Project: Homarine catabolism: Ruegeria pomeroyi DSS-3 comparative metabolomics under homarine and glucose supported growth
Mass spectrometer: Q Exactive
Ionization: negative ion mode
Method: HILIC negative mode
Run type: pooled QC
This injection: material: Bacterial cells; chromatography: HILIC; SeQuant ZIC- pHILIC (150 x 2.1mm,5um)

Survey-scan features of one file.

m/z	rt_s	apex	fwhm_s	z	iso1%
61.0170	1028	1.1e5	3	-	-
61.0164	1029	1.1e5	2	-	-
76.9687	1030	3.1e5	64	-	-
96.9761	1030	1.1e5	3	-	-
90.9700	1030	3.0e5	9	-	-
81.0445	1031	3.6e5	37	-	-
147.0665	1031	8.7e4	8	-	-
91.0288	1032	3.3e5	11	1	7
92.0241	1032	2.3e5	19	-	-
122.0347	1032	1.7e5	9	-	-
131.0352	1032	1.7e5	9	-	-
105.0445	1032	1.6e5	52	-	-
99.9245	1032	1.6e5	64	-	-
121.0507	1032	1.5e5	37	-	-
163.0615	1032	1.5e5	37	1	7
134.0348	1032	1.5e5	20	-	-
118.0398	1032	1.4e5	16	-	-
123.0551	1032	1.3e5	25	-	-
130.0399	1032	1.3e5	23	-	-
121.0395	1032	8.1e4	12	-	-
61.0166	1032	8.0e4	3	-	-
90.0084	1032	7.9e4	6	-	-
93.0081	1032	6.8e4	7	-	-
144.0556	1032	6.7e4	7	-	-
149.0458	1032	6.5e4	14	-	-
90.9700	1034	3.0e5	1	-	-
65.0132	1035	1.8e5	32	-	-
108.0190	1035	7.7e4	7	-	-
96.9588	1036	3.5e5	16	-	-
136.0504	1036	1.4e5	4	1	10
61.0168	1037	1.5e5	1	-	-
98.9477	1039	7.9e4	66	-	-
96.9761	1040	1.2e5	17	-	-
61.0165	1040	1.1e5	3	-	-
61.0172	1040	1.1e5	1	-	-
90.9700	1041	3.1e5	9	-	-
75.0075	1041	1.5e5	76	-	-
98.0234	1041	1.5e5	66	-	-
122.0347	1041	1.5e5	7	-	-
61.0163	1045	9.4e4	1	-	-
61.0167	1046	1.8e5	1	-	-
118.9408	1046	6.6e4	14	-	-
90.9700	1047	3.3e5	8	-	-
214.0799	1047	7.4e4	26	-	-
95.9789	1047	1.6e5	215	-	-
92.0492	1047	5.9e4	28	-	-
61.0168	1048	1.7e5	2	-	-
65.0132	1048	1.6e5	24	-	-
98.0234	1048	1.2e5	5	-	-
107.0431	1048	8.4e4	2	-	-
81.0445	1048	3.5e5	30	-	-
166.0534	1048	7.1e4	86	-	-
91.0288	1049	2.4e5	6	-	-
96.9588	1050	3.2e5	23	-	-
96.9761	1053	1.1e5	10	-	-
90.9700	1054	3.1e5	7	-	-
61.0164	1055	9.2e4	2	-	-
122.0347	1055	1.4e5	9	-	-
61.0172	1055	1.1e5	3	-	-
122.0346	1057	9.3e4	1	-	-
132.0555	1058	3.3e5	1	-	-
91.0288	1058	3.2e5	7	-	-
163.0615	1058	1.3e5	6	-	-
117.9274	1058	1.6e5	2	-	-
122.0347	1059	1.4e5	2	-	-
61.0169	1059	9.2e4	2	-	-
111.0551	1059	7.3e4	12	-	-
88.0027	1061	6.8e4	153	-	-
214.0799	1061	7.2e4	20	-	-
118.9408	1061	6.1e4	10	-	-
117.9274	1061	1.6e5	12	-	-
61.0162	1063	1.2e5	2	-	-
61.0168	1063	1.4e5	2	-	-
81.0445	1064	3.2e5	2	-	-
108.0190	1064	7.1e4	6	-	-
132.0555	1065	2.9e5	21	-	-
91.0288	1065	2.6e5	6	-	-
68.0129	1065	1.9e5	6	-	-
136.0505	1065	1.7e5	14	-	-
92.0241	1065	1.7e5	7	-	-
122.0347	1065	1.4e5	9	-	-
86.0234	1065	1.3e5	115	-	-
134.0348	1065	1.3e5	34	-	-
163.0615	1065	1.2e5	10	-	-
107.0431	1065	9.4e4	20	-	-
66.0084	1065	9.4e4	1	-	-
97.0394	1065	8.7e4	17	-	-
138.0661	1065	8.0e4	15	-	-
65.9972	1065	7.5e4	3	-	-
121.0395	1065	6.8e4	29	-	-
61.0173	1066	7.9e4	3	-	-
61.0167	1066	1.4e5	2	-	-
81.0445	1066	3.0e5	5	1	7
101.0595	1067	6.8e4	38	-	-
91.0288	1068	2.3e5	2	-	-
61.0167	1069	1.6e5	1	-	-
96.9761	1069	9.9e4	10	-	-
90.9700	1071	3.3e5	22	-	-
91.0288	1071	2.3e5	3	-	-
61.0164	1072	1.2e5	2	-	-
